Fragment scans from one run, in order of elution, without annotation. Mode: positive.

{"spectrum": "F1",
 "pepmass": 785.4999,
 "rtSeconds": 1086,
 "data": {"785.5027": 100.0,"226.9512": 1.0}}

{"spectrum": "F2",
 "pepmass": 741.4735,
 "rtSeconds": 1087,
 "data": {"741.4769": 100.0}}

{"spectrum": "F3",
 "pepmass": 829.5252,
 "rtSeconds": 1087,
 "data": {"829.5294": 100.0}}

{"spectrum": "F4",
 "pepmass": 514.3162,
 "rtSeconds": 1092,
 "data": {"514.3127": 100.0,"514.8143": 51.4}}

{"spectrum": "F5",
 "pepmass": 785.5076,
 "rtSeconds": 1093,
 "data": {"785.5046": 100.0}}

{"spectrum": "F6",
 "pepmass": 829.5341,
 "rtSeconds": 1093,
 "data": {"829.5298": 100.0}}

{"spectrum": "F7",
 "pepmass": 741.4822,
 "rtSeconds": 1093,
 "data": {"741.4772": 100.0}}

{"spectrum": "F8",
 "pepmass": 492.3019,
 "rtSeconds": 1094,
 "data": {"492.2995": 100.0,"492.8015": 46.4}}

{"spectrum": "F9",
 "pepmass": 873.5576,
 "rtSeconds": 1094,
 "data": {"873.5569": 100.0}}

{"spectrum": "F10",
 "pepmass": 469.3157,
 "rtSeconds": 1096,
 "data": {"469.3153": 100.0,"467.2914": 11.4,"467.7929": 10.6}}

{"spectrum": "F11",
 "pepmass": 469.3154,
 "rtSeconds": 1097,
 "data": {"469.3158": 100.0,"467.2927": 17.8,"467.7934": 11.5}}

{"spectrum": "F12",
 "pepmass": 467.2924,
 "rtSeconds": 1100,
 "data": {"467.2916": 100.0}}

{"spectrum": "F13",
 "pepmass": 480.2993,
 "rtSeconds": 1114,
 "data": {"480.2985": 100.0,"281.2484": 3.1}}

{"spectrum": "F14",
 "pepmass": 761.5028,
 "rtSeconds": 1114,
 "data": {"761.5024": 100.0}}

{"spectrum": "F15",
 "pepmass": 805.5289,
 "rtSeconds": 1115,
 "data": {"805.5284": 100.0}}

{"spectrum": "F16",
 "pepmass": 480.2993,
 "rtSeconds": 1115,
 "data": {"480.2985": 100.0,"281.2481": 2.0}}

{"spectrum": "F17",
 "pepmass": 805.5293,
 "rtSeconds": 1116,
 "data": {"805.5283": 100.0}}

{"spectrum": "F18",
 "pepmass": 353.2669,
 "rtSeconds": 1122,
 "data": {"353.2671": 100.0,"113.0777": 6.2,"99.0629": 5.6,"61.0102": 4.9}}

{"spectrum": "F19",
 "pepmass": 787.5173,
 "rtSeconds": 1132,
 "data": {"787.5166": 100.0}}

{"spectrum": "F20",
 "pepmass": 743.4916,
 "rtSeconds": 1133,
 "data": {"743.4915": 100.0}}

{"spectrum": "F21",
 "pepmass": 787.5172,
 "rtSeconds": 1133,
 "data": {"787.5181": 100.0,"507.2764": 0.6}}

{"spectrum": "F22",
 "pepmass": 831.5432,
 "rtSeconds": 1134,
 "data": {"831.5436": 100.0,"551.3056": 0.9,"623.3246": 0.6}}

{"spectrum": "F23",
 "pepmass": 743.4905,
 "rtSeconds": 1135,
 "data": {"743.4918": 100.0,"743.8712": 0.9}}

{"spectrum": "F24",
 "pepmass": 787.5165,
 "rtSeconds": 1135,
 "data": {"787.5173": 100.0,"507.2771": 0.8}}

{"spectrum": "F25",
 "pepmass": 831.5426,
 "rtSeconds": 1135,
 "data": {"831.5447": 100.0,"551.3035": 1.1,"623.3252": 0.6}}

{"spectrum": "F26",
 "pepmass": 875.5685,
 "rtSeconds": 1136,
 "data": {"875.5698": 100.0,"595.3299": 1.2,"667.3511": 0.6}}

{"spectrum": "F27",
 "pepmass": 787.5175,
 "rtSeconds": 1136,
 "data": {"787.5175": 100.0,"507.2778": 0.8}}

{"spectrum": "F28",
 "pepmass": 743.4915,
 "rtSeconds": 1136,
 "data": {"743.4915": 100.0,"463.2501": 0.5}}

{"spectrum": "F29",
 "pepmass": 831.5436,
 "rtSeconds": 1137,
 "data": {"831.5427": 100.0,"551.3032": 0.9,"623.3242": 0.5}}

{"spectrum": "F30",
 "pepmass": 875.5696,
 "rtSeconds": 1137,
 "data": {"875.5695": 100.0,"595.3295": 1.1,"667.3502": 0.5}}

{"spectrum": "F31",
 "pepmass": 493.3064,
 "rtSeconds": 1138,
 "data": {"493.3060": 100.0,"307.2641": 1.8,"89.0601": 0.9,"133.0862": 0.8}}

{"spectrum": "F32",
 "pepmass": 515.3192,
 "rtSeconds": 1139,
 "data": {"515.3188": 100.0,"307.2639": 1.8,"89.0606": 0.6,"133.0861": 0.5}}

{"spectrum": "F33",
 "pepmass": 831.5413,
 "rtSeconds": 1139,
 "data": {"831.5433": 100.0,"551.3036": 0.9}}

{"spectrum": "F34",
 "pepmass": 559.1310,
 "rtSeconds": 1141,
 "data": {"559.1314": 100.0,"559.3446": 77.5}}

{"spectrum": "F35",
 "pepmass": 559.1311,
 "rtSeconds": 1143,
 "data": {"559.1312": 100.0,"559.3459": 52.9}}

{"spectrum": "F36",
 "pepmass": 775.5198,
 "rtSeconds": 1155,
 "data": {"775.5204": 100.0,"226.9520": 3.2}}

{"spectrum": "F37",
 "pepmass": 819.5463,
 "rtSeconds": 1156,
 "data": {"819.5463": 100.0,"226.9533": 3.2}}

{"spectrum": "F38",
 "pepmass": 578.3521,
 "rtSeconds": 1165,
 "data": {"578.3529": 100.0,"301.2117": 37.9,"302.2151": 5.9,"307.2639": 2.0}}

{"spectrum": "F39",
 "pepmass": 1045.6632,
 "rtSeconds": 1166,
 "data": {"1045.6637": 100.0,"1043.6464": 2.3,"765.4238": 2.2}}

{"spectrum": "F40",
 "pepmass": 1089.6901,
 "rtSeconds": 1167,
 "data": {"1089.6892": 100.0,"809.4488": 3.6,"1087.6602": 3.4}}

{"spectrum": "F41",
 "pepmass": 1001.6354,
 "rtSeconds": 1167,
 "data": {"1001.6354": 100.0,"999.6182": 3.1}}

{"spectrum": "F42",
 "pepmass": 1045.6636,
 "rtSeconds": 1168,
 "data": {"1045.6628": 100.0,"765.4232": 3.0,"1043.6487": 2.7}}

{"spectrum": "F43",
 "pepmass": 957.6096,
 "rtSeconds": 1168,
 "data": {"957.6110": 100.0,"955.5936": 3.3}}

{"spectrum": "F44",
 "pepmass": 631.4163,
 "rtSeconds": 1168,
 "data": {"631.4172": 100.0,"226.9520": 12.9,"629.4202": 4.8}}

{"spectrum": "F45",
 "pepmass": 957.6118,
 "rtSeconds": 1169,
 "data": {"957.6096": 100.0,"955.5961": 2.6}}

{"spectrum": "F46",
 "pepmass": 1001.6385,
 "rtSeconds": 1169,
 "data": {"1001.6362": 100.0}}

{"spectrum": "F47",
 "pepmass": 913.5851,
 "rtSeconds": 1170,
 "data": {"913.5836": 100.0,"911.5745": 3.2}}

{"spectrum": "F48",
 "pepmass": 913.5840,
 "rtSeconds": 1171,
 "data": {"913.5854": 100.0,"912.5742": 2.5}}

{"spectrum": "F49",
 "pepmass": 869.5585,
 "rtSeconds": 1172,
 "data": {"869.5587": 100.0,"226.9502": 4.0,"90.9766": 3.8,"867.5408": 3.4,"463.2016": 3.2}}

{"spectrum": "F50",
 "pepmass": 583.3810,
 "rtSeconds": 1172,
 "data": {"583.3804": 100.0,"319.1371": 3.0}}

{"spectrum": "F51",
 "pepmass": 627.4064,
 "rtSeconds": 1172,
 "data": {"627.4066": 100.0,"625.3891": 4.4,"625.8885": 3.5,"327.2269": 3.3}}

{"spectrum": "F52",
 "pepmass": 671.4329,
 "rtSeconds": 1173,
 "data": {"671.4326": 100.0,"669.4470": 2.3}}

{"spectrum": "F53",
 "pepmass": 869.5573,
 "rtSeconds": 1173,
 "data": {"869.5573": 100.0}}

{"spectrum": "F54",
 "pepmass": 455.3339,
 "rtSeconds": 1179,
 "data": {"455.3340": 100.0}}

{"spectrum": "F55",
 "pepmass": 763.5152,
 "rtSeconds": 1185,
 "data": {"763.5159": 100.0,"507.2767": 0.6}}

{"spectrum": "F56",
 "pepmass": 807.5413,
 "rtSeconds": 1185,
 "data": {"807.5428": 100.0,"551.3025": 0.8}}

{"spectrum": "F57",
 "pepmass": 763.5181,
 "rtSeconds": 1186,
 "data": {"763.5166": 100.0,"507.2783": 0.7}}

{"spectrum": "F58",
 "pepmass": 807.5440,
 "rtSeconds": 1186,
 "data": {"807.5422": 100.0,"551.3026": 0.9}}

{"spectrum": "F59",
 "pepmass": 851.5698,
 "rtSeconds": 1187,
 "data": {"851.5685": 100.0,"595.3290": 1.1}}

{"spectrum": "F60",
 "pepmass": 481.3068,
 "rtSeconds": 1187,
 "data": {"481.3055": 100.0,"283.2635": 4.7,"89.0596": 1.0,"133.0863": 0.9,"284.2670": 0.9}}

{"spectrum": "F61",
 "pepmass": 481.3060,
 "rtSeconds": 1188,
 "data": {"481.3055": 100.0,"283.2635": 5.0,"284.2670": 1.2,"89.0600": 1.0,"133.0867": 1.0}}

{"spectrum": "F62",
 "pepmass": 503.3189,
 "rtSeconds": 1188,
 "data": {"503.3184": 100.0,"283.2631": 3.8,"284.2671": 0.8,"133.0860": 0.7,"89.0599": 0.5}}

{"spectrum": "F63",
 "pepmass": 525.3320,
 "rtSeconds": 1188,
 "data": {"525.3315": 100.0,"283.2634": 3.4,"459.2931": 0.5}}

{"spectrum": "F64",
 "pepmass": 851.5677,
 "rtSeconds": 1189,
 "data": {"851.5683": 100.0,"595.3287": 1.0}}

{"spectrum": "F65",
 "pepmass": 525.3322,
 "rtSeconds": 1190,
 "data": {"525.3309": 100.0,"283.2629": 3.3,"284.2671": 0.7,"89.0596": 0.6,"133.0864": 0.5}}

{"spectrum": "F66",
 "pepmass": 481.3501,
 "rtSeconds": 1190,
 "data": {"481.3493": 100.0,"283.2631": 1.0}}

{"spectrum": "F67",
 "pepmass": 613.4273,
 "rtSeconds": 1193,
 "data": {"613.4277": 100.0,"613.7686": 1.4}}

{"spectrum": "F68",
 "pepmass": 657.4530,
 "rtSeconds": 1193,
 "data": {"657.4543": 100.0,"657.8148": 1.7}}

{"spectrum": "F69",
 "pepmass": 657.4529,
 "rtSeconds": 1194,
 "data": {"657.4555": 100.0,"657.8077": 1.8}}

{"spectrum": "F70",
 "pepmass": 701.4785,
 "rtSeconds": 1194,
 "data": {"701.4812": 100.0,"419.2243": 0.9,"491.2449": 0.6}}

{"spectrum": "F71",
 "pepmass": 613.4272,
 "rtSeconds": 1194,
 "data": {"613.4286": 100.0,"613.7686": 1.5}}

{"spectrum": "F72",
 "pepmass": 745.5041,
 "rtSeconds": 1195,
 "data": {"745.5063": 100.0,"463.2507": 1.6,"535.2704": 1.2,"549.2866": 0.7}}

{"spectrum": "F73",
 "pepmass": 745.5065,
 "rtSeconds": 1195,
 "data": {"745.5071": 100.0,"463.2513": 1.6,"535.2717": 1.0,"549.2866": 0.6}}

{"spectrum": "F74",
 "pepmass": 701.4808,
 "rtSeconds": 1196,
 "data": {"701.4814": 100.0,"419.2246": 0.9,"491.2457": 0.7}}

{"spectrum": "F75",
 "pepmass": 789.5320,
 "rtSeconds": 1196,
 "data": {"789.5321": 100.0,"507.2766": 2.4,"579.2972": 1.5,"593.3128": 0.8,"508.2802": 0.6}}

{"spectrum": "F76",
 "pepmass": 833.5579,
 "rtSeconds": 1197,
 "data": {"833.5590": 100.0,"551.3035": 2.7,"623.3239": 1.4,"637.3397": 0.8,"552.3060": 0.7,"199.0941": 0.6,"507.2768": 0.6}}

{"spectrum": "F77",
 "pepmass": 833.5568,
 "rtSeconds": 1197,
 "data": {"833.5587": 100.0,"551.3027": 2.9,"623.3242": 1.8,"637.3392": 0.8,"552.3063": 0.7,"199.0940": 0.6,"507.2766": 0.6,"243.1204": 0.5,"624.3269": 0.5}}

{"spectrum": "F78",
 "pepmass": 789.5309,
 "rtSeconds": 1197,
 "data": {"789.5330": 100.0,"507.2767": 2.1,"579.2979": 1.6,"593.3134": 0.7,"508.2800": 0.6}}

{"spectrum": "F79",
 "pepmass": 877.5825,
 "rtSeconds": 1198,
 "data": {"877.5847": 100.0,"595.3290": 2.9,"667.3502": 1.7,"681.3654": 0.8,"596.3327": 0.8,"668.3531": 0.6,"199.0937": 0.6,"551.3024": 0.6,"243.1204": 0.5,"287.1463": 0.5}}

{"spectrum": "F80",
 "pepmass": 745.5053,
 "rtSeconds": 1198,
 "data": {"745.5059": 100.0,"463.2494": 1.0,"535.2710": 0.7}}

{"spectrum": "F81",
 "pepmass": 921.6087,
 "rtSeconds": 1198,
 "data": {"921.6104": 100.0,"639.3548": 2.7,"711.3760": 1.4,"640.3580": 0.9,"725.3918": 0.8,"199.0936": 0.6,"595.3292": 0.6}}

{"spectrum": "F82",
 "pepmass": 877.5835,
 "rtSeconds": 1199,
 "data": {"877.5846": 100.0,"595.3289": 3.0,"667.3497": 1.8,"596.3323": 0.8,"681.3659": 0.8,"551.3026": 0.6,"199.0943": 0.6}}

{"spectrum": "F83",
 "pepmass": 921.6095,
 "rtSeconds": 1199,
 "data": {"921.6105": 100.0,"639.3552": 3.0,"711.3755": 1.6,"640.3585": 0.9,"725.3920": 0.7,"595.3285": 0.6,"712.3784": 0.6,"199.0935": 0.5,"243.1206": 0.5}}

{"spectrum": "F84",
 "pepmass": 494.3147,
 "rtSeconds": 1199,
 "data": {"494.3135": 100.0,"309.2793": 19.6,"133.0862": 4.7,"89.0599": 4.6,"310.2828": 4.1,"177.1126": 1.9,"69.0696": 0.8,"95.0857": 0.6}}

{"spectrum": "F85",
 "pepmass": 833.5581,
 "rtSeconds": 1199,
 "data": {"833.5586": 100.0,"551.3035": 1.9,"623.3240": 1.1,"637.3398": 0.6}}

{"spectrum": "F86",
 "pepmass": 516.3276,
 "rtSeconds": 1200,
 "data": {"516.3264": 100.0,"309.2791": 12.9,"310.2827": 2.8,"89.0599": 2.7,"133.0862": 2.6,"177.1122": 1.3}}

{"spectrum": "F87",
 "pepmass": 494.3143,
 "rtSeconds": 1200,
 "data": {"494.3140": 100.0,"309.2794": 13.9,"133.0859": 3.4,"89.0597": 3.3,"310.2827": 2.9,"177.1123": 1.4,"87.0442": 0.6,"83.0855": 0.6,"69.0699": 0.5}}

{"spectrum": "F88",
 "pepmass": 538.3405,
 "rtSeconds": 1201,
 "data": {"538.3399": 100.0,"309.2794": 8.1,"310.2827": 1.9,"133.0862": 1.7,"89.0597": 1.6,"177.1121": 0.8}}

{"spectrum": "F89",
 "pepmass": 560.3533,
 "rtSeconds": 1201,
 "data": {"560.3522": 100.0,"309.2791": 6.0,"310.2826": 1.4,"133.0861": 1.2,"89.0598": 1.2,"177.1129": 0.6,"494.3128": 0.5}}

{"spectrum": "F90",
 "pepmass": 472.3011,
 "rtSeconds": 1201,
 "data": {"472.3002": 100.0,"309.2791": 15.4,"133.0860": 5.1,"89.0598": 4.9,"310.2831": 3.3,"177.1124": 2.3,"69.0697": 0.7,"155.0995": 0.6,"87.0441": 0.6,"95.0861": 0.5}}

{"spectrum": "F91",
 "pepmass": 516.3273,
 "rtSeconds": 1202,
 "data": {"516.3262": 100.0,"309.2790": 6.8,"133.0861": 1.5,"310.2828": 1.5,"89.0597": 1.5,"177.1122": 0.8}}

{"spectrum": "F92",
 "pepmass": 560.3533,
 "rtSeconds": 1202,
 "data": {"560.3518": 100.0,"309.2788": 4.8,"310.2820": 1.1,"89.0598": 0.9,"133.0858": 0.8}}

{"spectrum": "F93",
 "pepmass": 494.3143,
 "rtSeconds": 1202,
 "data": {"494.3136": 100.0,"309.2791": 7.0,"89.0596": 1.7,"133.0859": 1.6,"310.2830": 1.4,"177.1124": 0.7}}

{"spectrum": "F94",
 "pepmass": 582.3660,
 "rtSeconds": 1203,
 "data": {"582.3652": 100.0,"309.2791": 4.1,"310.2830": 0.9,"89.0596": 0.9,"133.0859": 0.8,"516.3274": 0.7}}

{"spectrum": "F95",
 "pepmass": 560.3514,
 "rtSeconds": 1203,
 "data": {"560.3524": 100.0,"309.2799": 4.8,"133.0862": 1.2,"89.0601": 1.2,"310.2828": 1.1}}

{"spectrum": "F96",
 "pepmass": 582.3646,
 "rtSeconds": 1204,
 "data": {"582.3654": 100.0,"309.2786": 3.8,"310.2818": 0.9,"516.3256": 0.9,"133.0858": 0.8,"177.1123": 0.6,"89.0598": 0.6}}

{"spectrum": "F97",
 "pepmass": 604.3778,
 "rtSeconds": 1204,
 "data": {"604.3779": 100.0,"309.2785": 3.0,"538.3377": 1.5,"538.8390": 1.0,"310.2819": 0.8,"89.0599": 0.7,"133.0861": 0.6}}

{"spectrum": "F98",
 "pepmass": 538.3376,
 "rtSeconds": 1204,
 "data": {"538.3393": 100.0,"309.2790": 3.6,"133.0862": 1.0,"89.0597": 0.9,"310.2820": 0.8}}

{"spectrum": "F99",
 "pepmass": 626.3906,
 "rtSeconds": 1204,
 "data": {"626.3916": 100.0,"560.3542": 2.8,"309.2787": 2.8,"560.8532": 1.7,"89.0600": 0.8,"561.3568": 0.5,"310.2827": 0.5}}

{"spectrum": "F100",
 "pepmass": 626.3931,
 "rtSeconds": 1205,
 "data": {"626.3921": 100.0,"309.2794": 2.8,"560.3516": 2.5,"560.8553": 1.7,"310.2821": 0.6,"133.0861": 0.6}}

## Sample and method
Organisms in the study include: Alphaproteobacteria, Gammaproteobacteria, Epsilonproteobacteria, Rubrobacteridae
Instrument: maXis
Material: bacterial cells
Extract: acetone extract of biomass
Method: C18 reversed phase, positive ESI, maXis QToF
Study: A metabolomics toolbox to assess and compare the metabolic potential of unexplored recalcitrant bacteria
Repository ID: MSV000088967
